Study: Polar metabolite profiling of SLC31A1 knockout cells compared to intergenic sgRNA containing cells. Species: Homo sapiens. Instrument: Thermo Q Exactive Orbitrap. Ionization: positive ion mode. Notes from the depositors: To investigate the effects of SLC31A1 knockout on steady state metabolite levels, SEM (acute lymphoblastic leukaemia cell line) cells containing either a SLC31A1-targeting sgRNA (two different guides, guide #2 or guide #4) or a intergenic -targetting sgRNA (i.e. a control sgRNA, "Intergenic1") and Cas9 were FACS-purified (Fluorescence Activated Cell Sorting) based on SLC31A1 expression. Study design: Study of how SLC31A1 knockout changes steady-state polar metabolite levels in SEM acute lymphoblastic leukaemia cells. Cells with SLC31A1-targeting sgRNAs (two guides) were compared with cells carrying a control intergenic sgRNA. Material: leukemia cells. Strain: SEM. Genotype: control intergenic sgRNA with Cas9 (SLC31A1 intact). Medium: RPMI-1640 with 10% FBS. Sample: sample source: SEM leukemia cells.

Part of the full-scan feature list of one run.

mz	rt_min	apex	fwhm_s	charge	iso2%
433.330	10.24	2.1e5	41	-	-
148.054	10.24	1.6e5	27	-	-
303.177	10.24	1.5e5	12	-	-
160.181	10.24	1.4e5	10	-	-
129.066	10.24	1.4e5	44	-	-
164.085	10.24	1.4e5	20	-	-
100.112	10.24	1.2e5	45	-	-
416.001	10.24	1.1e5	13	-	-
259.092	10.26	2.1e5	13	-	-
208.154	10.26	1.6e5	58	-	-
111.055	10.26	1.5e5	38	-	-
117.066	10.26	1.5e5	41	-	-
212.175	10.26	1.4e5	14	-	-
166.097	10.26	1.3e5	236	-	-
110.071	10.26	1.3e5	21	-	-
377.158	10.26	1.2e5	12	-	-
225.123	10.26	1.1e5	77	-	-
263.087	10.28	8.5e5	22	-	-
270.044	10.28	3.5e5	16	-	-
296.064	10.28	2.5e5	10	-	-
72.044	10.28	2.2e5	23	-	-
625.114	10.28	1.8e5	15	-	-
631.072	10.28	1.4e5	9	-	-
422.035	10.28	1.3e5	10	-	-
160.097	10.28	1.2e5	51	-	-
194.085	10.30	1.0e6	323	-	-
138.055	10.30	7.4e5	14	-	-
205.082	10.30	3.8e5	12	-	-
652.051	10.30	2.3e5	15	-	-
148.080	10.30	2.1e5	36	-	-
210.035	10.30	1.6e5	12	-	-
158.081	10.30	1.1e5	193	-	-
188.052	10.32	3.7e5	13	-	-
167.068	10.32	2.5e5	15	-	-
238.092	10.32	2.2e5	34	-	-
615.153	10.32	1.6e5	10	-	-
320.108	10.32	1.6e5	13	-	-
204.086	10.34	1.1e6	14	1	-
630.070	10.34	6.3e5	14	-	-
144.066	10.34	3.1e5	19	-	-
